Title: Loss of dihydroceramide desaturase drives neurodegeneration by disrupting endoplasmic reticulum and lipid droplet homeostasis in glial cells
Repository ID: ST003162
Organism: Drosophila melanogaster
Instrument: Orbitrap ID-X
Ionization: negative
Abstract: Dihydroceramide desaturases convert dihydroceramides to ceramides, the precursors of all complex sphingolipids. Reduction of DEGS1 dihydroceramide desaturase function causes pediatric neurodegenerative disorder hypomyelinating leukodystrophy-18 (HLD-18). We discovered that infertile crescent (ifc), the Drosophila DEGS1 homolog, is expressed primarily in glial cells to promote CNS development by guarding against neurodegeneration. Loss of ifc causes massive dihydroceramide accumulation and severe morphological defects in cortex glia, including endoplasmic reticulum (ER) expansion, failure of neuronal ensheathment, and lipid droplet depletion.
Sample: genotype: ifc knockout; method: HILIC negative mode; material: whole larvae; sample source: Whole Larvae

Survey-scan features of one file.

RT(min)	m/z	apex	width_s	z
3.66	199.038	8.2e4	3	1
3.66	152.996	7.2e4	11	-
3.66	441.117	2.2e4	7	1
3.66	344.035	1.8e4	8	-
3.66	256.094	1.0e5	4	1
3.66	254.698	7.7e4	7	-
3.66	228.000	4.2e4	25	-
3.66	864.656	2.3e4	5	1
3.66	487.650	2.2e4	7	-
3.66	255.032	1.5e4	6	-
3.66	447.210	1.2e4	4	-
3.67	142.999	6.0e4	15	1
3.67	124.988	1.3e4	7	-
3.67	168.041	1.3e4	7	-
3.68	173.009	1.8e5	3	1
3.68	141.021	6.1e4	7	-
3.68	174.077	5.6e4	4	-
3.68	173.057	5.5e4	4	-
3.68	155.046	2.6e4	6	-
3.69	163.061	8.4e4	6	-
3.69	187.098	6.1e4	6	1
3.69	278.125	4.5e4	6	1
3.69	175.072	3.9e4	5	-
3.69	388.172	3.4e4	4	1
3.69	125.036	2.5e4	7	-
3.69	247.002	2.4e4	6	-
3.69	283.030	2.3e4	5	-
3.69	273.062	2.0e4	6	-
3.69	229.997	1.6e4	9	-
3.69	126.935	1.4e4	6	-
3.69	81.046	1.4e4	6	-
3.69	173.009	1.7e5	5	1
3.69	237.088	8.8e4	6	1
3.69	99.009	5.3e4	10	-
3.69	233.078	4.1e4	4	-
3.69	226.013	2.6e4	25	-
3.69	111.009	2.4e4	38	-
3.69	255.110	2.3e4	6	-
3.69	199.028	1.9e4	6	-
3.69	314.101	1.5e4	5	-
3.69	686.143	1.4e4	5	-
3.69	380.156	1.4e4	6	-
3.69	486.642	1.4e4	6	-
3.70	149.046	1.2e5	3	1
3.70	75.009	1.4e4	6	-
3.70	132.067	1.3e4	4	-
3.71	129.019	8.3e4	18	-
3.71	116.072	6.3e4	7	-
3.71	267.064	1.7e4	4	-
3.71	131.046	1.4e4	6	-
3.71	137.036	1.2e4	10	-
3.72	119.025	5.4e4	35	-
3.72	249.062	4.9e4	7	1
3.72	116.035	3.5e4	7	-
3.72	157.052	3.5e4	11	1
3.72	188.093	2.7e4	7	-
3.72	132.030	1.7e4	7	-
3.73	178.051	1.8e5	33	-
3.73	134.895	1.0e5	5	-
3.73	205.083	8.2e4	7	1
3.73	293.114	6.8e4	6	-
3.73	217.108	6.2e4	5	-
3.73	191.020	6.2e4	9	1
3.73	171.103	4.7e4	6	1
3.73	112.986	3.7e4	33	-
3.73	315.072	3.4e4	6	-
3.73	258.054	2.7e4	6	-
3.73	242.078	2.6e4	7	-
3.73	118.051	2.3e4	137	-
3.73	153.092	2.2e4	8	-
3.73	119.035	2.2e4	11	-
3.73	279.099	2.0e4	6	-
3.73	197.082	1.9e4	6	-
3.73	305.081	1.7e4	6	-
3.73	319.096	1.6e4	4	-
3.73	181.029	1.6e4	5	-
3.73	342.566	1.5e4	6	-
3.73	181.052	1.4e4	97	-
3.73	169.018	1.4e4	6	-
3.73	159.031	3.1e4	33	-
3.73	202.072	2.8e4	3	-
3.73	573.129	1.9e4	3	-
3.73	506.167	1.9e4	3	-
3.73	157.087	1.6e4	8	-
3.73	202.084	1.3e4	11	-
3.74	135.031	1.3e5	2	-
3.74	135.945	9.7e4	14	-
3.74	103.040	4.6e4	34	-
3.74	114.056	4.3e4	6	-
3.74	121.041	4.2e4	19	1
3.74	98.025	3.2e4	43	-
3.74	114.020	2.6e4	41	-
3.74	130.041	2.2e4	2	-
3.74	96.977	2.2e4	15	-
3.74	134.061	1.6e4	77	-
3.74	185.082	1.4e4	18	-
3.74	125.001	1.3e4	7	-
3.74	102.020	1.3e4	26	-
3.75	76.970	7.6e4	6	-
3.75	88.004	7.2e4	6	-
3.75	571.132	6.0e4	4	-
3.76	92.025	6.5e4	10	-
3.76	130.084	2.6e4	5	-
3.76	145.062	1.4e4	9	-
3.77	91.030	7.1e4	5	-
3.77	114.936	3.8e4	28	-
3.77	267.082	2.7e4	9	-
3.77	173.489	2.2e4	18	-
3.77	129.019	9.1e4	3	-
3.77	99.020	6.9e4	14	-
3.77	281.249	2.8e4	54	1
3.77	120.057	1.7e4	57	-
3.78	268.071	6.4e4	10	-
3.78	166.054	6.3e4	6	-
3.78	115.076	3.3e4	80	-
3.78	209.067	2.4e4	7	-
3.78	289.056	2.3e4	11	-
3.78	253.218	1.5e4	22	-
3.79	173.488	2.2e4	8	-
3.79	94.013	1.9e4	172	-
3.79	470.190	1.6e4	3	-
3.79	171.077	1.6e4	8	-
3.79	96.009	1.5e4	140	-
3.79	151.040	1.1e4	56	-
3.80	76.970	8.6e4	4	-
3.80	121.041	4.1e4	2	-
3.80	536.156	3.9e4	6	1
3.80	101.024	3.2e4	8	-
3.80	107.025	3.1e4	7	-
3.80	254.016	2.4e4	10	-
3.80	91.022	1.1e5	4	-
3.80	112.052	6.4e4	10	-
3.80	803.238	4.3e4	6	1
3.80	307.105	1.4e4	8	-
3.81	91.030	9.2e4	7	-
3.81	246.110	1.5e4	8	-
3.82	74.991	1.2e4	12	-
3.82	367.105	1.2e4	3	-
3.83	131.084	4.1e4	9	-
3.83	470.191	1.5e4	6	1
3.83	131.046	2.2e4	4	-
3.84	101.024	3.6e4	2	-
3.84	201.088	1.4e4	7	-
3.84	118.041	1.4e4	171	-
3.84	738.273	1.2e4	7	-
3.85	88.040	1.3e5	8	-
3.86	91.022	1.1e5	3	-
3.86	166.054	6.6e4	4	-
3.86	116.025	5.6e4	52	-
3.87	135.030	1.8e5	7	-
3.87	141.021	6.4e4	11	-
3.87	175.072	2.4e4	8	-
3.87	138.020	1.8e4	10	-
3.87	94.030	1.4e4	14	-
3.87	128.072	1.3e4	9	-
3.87	135.945	1.3e5	8	-
3.87	259.130	8.2e4	12	1
3.87	92.025	6.5e4	7	-
3.87	150.023	3.8e4	7	-
3.87	131.046	2.6e4	4	-
3.87	130.041	2.6e4	7	-
3.87	215.093	2.3e4	7	-
3.87	145.014	1.7e4	6	-
3.87	232.094	1.7e4	8	-
3.87	225.099	1.7e4	7	-
3.87	323.079	1.6e4	6	-
3.87	323.098	1.6e4	6	-
3.87	251.115	1.5e4	7	-
3.87	203.083	1.5e4	9	-
3.87	117.020	1.3e4	3	-
3.89	173.082	1.2e5	7	-
3.89	101.024	4.1e4	6	-
3.90	103.040	4.5e4	12	-
3.90	123.045	2.9e4	7	-
3.91	135.945	1.3e5	10	-
3.91	91.030	9.5e4	2	-
3.91	137.940	4.8e4	60	-
3.91	114.936	4.4e4	12	-
3.91	90.010	4.1e4	6	-
3.91	215.033	3.3e4	11	-
3.91	111.020	2.6e4	46	-
3.91	91.022	1.1e5	9	-
3.91	141.021	5.5e4	5	-
3.91	71.014	3.0e4	10	-
3.91	216.099	1.8e4	7	-
3.92	98.025	3.4e4	13	-
3.92	143.035	3.0e4	15	-
3.94	112.052	6.2e4	14	-
3.94	95.980	4.1e4	17	-
3.94	113.024	3.0e4	13	-
3.95	367.105	5.3e4	8	1
3.95	148.040	2.0e4	27	-
3.95	283.030	1.2e4	11	-
3.95	97.041	6.8e4	6	-
3.95	130.041	2.2e4	5	-
3.95	165.077	1.3e4	6	-
3.96	166.054	8.5e4	7	-
3.96	114.056	4.7e4	14	-
3.96	101.024	4.5e4	2	-
3.96	161.046	3.7e4	15	-
3.96	366.109	1.2e4	10	-
3.97	211.001	1.3e5	7	1
3.97	159.031	2.4e4	17	-
3.97	142.041	1.2e4	61	-
3.98	90.010	4.1e4	4	-
3.98	111.082	2.9e4	8	-
3.98	93.001	2.1e4	19	-
3.99	86.037	5.8e4	7	-
3.99	144.045	2.7e4	9	-
3.99	236.079	2.3e4	7	1
3.99	242.115	2.3e4	7	1
3.99	207.078	2.0e4	9	1
3.99	313.115	1.1e4	7	-
3.99	190.051	1.5e4	9	-
4.00	91.030	8.6e4	8	-
4.00	141.021	5.2e4	2	-
4.00	146.061	1.6e4	7	-
4.00	207.051	1.5e4	7	-
4.01	149.046	1.2e5	4	1
4.01	99.020	6.8e4	3	-
4.03	141.021	5.3e4	2	-
4.03	200.057	4.1e4	9	1
4.03	131.035	2.4e4	23	-
4.04	149.045	1.3e5	3	-
4.04	86.037	3.6e4	4	-
4.04	157.052	3.0e4	10	-
4.05	89.025	1.5e5	4	-
4.05	76.970	8.3e4	10	-
4.05	97.041	5.7e4	5	-
4.05	124.015	1.4e4	2	-
4.07	91.030	8.5e4	2	-
4.07	347.084	1.8e4	2	-
4.07	367.105	1.5e4	3	-
4.08	90.010	4.3e4	6	-
4.08	149.046	8.7e4	4	-
4.08	76.970	7.9e4	6	-
4.09	135.945	1.0e5	9	-
4.09	141.021	5.6e4	5	-
4.09	92.025	4.5e4	4	-
4.09	114.936	4.3e4	3	-
4.09	121.041	4.2e4	25	-
4.09	103.040	4.1e4	4	-
4.10	245.115	3.3e4	9	1
4.10	123.902	3.1e4	45	-
4.10	458.117	2.2e4	6	-
4.12	180.059	4.2e4	5	-
4.12	347.084	3.6e4	6	1
4.12	357.031	2.7e4	10	1
4.12	118.051	2.1e4	5	-
4.12	167.015	4.4e4	3	-
4.13	114.936	5.0e4	4	-
4.13	336.046	2.6e4	7	-
4.13	96.020	1.5e4	4	-
4.13	671.108	1.4e4	6	1
4.14	97.041	4.9e4	5	-
4.14	182.032	2.1e4	9	-
4.15	124.015	1.5e5	7	-
4.15	95.980	3.9e4	8	-
4.15	442.078	1.2e4	7	-
4.16	91.022	1.2e5	12	-
4.16	173.488	1.9e4	9	-
4.17	88.040	1.0e5	6	-
4.17	76.970	8.5e4	7	-
4.17	141.021	6.0e4	8	-
4.17	149.047	5.3e4	7	-
4.17	150.040	4.5e4	8	-
4.17	103.040	4.3e4	10	-
4.17	157.052	2.8e4	7	-
4.17	133.041	1.6e4	24	-
4.17	253.120	1.4e4	9	-
4.18	178.051	1.5e5	28	-
4.18	112.986	2.0e4	3	-
4.19	114.056	5.0e4	14	-
4.19	114.936	4.5e4	4	-
4.19	167.026	3.7e4	9	-
4.19	173.489	2.0e4	15	-
4.19	100.040	1.5e4	11	-
4.20	136.943	7.6e4	30	-
4.20	189.003	5.1e4	12	-
4.20	363.079	5.0e4	9	1
4.20	92.025	4.5e4	7	-
4.21	95.980	4.6e4	2	-
4.21	116.929	2.8e4	22	-
4.22	91.022	1.1e5	4	-
4.22	199.001	3.0e4	8	-
4.22	167.036	1.2e4	12	-
4.23	166.975	3.6e4	8	-
4.23	134.048	2.0e4	3	-
4.24	92.025	4.6e4	10	-
4.25	91.030	8.7e4	8	-
4.25	114.936	4.3e4	1	-
4.25	103.004	1.9e4	11	-
4.26	96.970	4.6e4	11	-
4.26	135.945	9.1e4	22	-
4.26	95.980	3.9e4	5	-
4.26	121.041	3.7e4	9	-
4.27	129.019	4.9e4	3	-
4.27	119.025	4.6e4	41	-
4.27	242.078	2.6e4	9	1
4.28	76.970	6.7e4	3	-
4.28	112.052	6.4e4	31	-
4.28	103.040	4.1e4	4	-
4.29	166.054	9.1e4	41	-
4.29	97.041	6.3e4	2	1
4.29	141.021	6.0e4	5	-
4.29	243.062	5.6e4	8	1
4.29	110.940	3.7e4	32	-
4.29	96.977	2.9e4	54	-
4.29	134.895	2.6e4	3	-
4.29	159.031	2.0e4	5	-
4.29	154.947	1.2e4	23	-
4.31	116.051	2.9e4	3	-
4.31	90.010	4.7e4	18	-
4.31	165.040	4.6e4	2	-
4.31	103.040	4.1e4	2	-
4.31	194.082	1.7e4	3	-
4.31	136.892	1.5e4	6	-
4.32	245.043	1.6e5	2	-
4.32	157.052	2.9e4	8	-
4.32	194.906	2.7e4	11	-
4.32	130.041	2.1e4	2	-
4.33	136.943	6.9e4	4	-
4.34	274.049	1.8e5	8	1
4.34	304.034	1.3e5	7	1
4.34	116.929	1.2e5	13	-
4.34	127.076	1.6e4	9	-
4.34	226.997	1.4e4	15	-
4.35	99.020	6.5e4	3	-
4.35	171.066	3.3e4	9	1
4.35	159.031	2.1e4	8	-
4.35	117.929	1.3e4	10	-
4.37	99.926	1.7e4	11	-
4.37	91.022	1.2e5	8	-
4.37	151.061	7.7e4	10	-
4.37	171.077	1.9e4	18	-
4.38	130.051	1.3e4	12	-
4.39	110.940	3.4e4	19	-
4.39	230.067	2.0e4	9	1
4.39	143.046	1.6e4	8	-
4.40	116.051	1.3e5	8	1
4.40	202.079	9.4e4	20	-
4.40	91.030	8.8e4	10	-
4.40	99.020	7.3e4	9	-
4.40	142.066	4.8e4	8	1
4.40	103.040	4.3e4	15	-
4.40	191.020	3.3e4	22	-
4.40	236.078	3.1e4	7	-
4.40	413.071	2.4e4	4	1
4.40	204.080	2.1e4	7	-
4.40	136.052	1.4e4	34	-
4.41	92.025	4.2e4	2	-
4.41	159.066	2.3e4	10	-
4.41	413.072	1.8e4	6	1
4.41	233.078	1.5e4	8	-
4.41	232.094	1.2e4	7	-
4.41	128.035	1.7e5	13	-
4.41	88.040	9.9e4	23	-
4.41	76.970	7.6e4	2	-
4.41	90.010	4.4e4	14	-
4.41	159.093	1.2e4	9	-
4.42	91.022	1.2e5	5	-
4.43	225.065	2.2e4	9	-
4.43	115.004	1.4e4	3	-
4.43	203.087	1.3e4	7	-
4.43	180.067	1.2e4	9	-
4.44	114.056	5.5e4	8	-
4.44	342.119	1.4e4	7	-
4.45	92.025	4.5e4	3	-
4.45	74.025	3.9e4	6	-
4.46	182.022	4.0e4	8	-
4.46	239.077	1.5e4	10	-
4.46	421.075	1.3e4	6	-
4.47	99.020	6.7e4	8	-
4.47	74.025	3.7e4	8	-
4.48	76.970	7.8e4	5	-
4.48	123.902	4.5e4	3	-
4.48	130.931	4.1e4	48	-
4.48	146.082	3.9e4	9	-
4.48	157.052	2.5e4	12	-
4.50	121.041	3.3e4	56	-
4.51	341.072	1.4e4	7	-
4.52	98.025	2.8e4	9	-
4.53	76.970	7.0e4	2	-
4.54	115.004	1.0e5	10	-
4.54	174.017	5.2e4	12	-
4.54	351.057	2.5e4	8	1
4.54	130.041	2.0e4	6	-
4.54	349.058	1.6e4	7	-
4.55	87.009	1.1e5	7	1
4.55	114.936	5.6e4	29	1
4.55	197.007	1.4e4	10	-
4.56	359.042	5.4e4	8	1
4.56	132.929	1.9e4	58	-
4.56	243.146	1.7e4	11	1
4.56	125.899	1.6e4	22	-
4.56	373.039	1.4e4	8	1
4.56	91.030	6.8e4	4	-
4.56	130.931	4.2e4	5	-
4.56	358.046	1.2e4	8	-
4.59	123.902	5.0e4	9	-
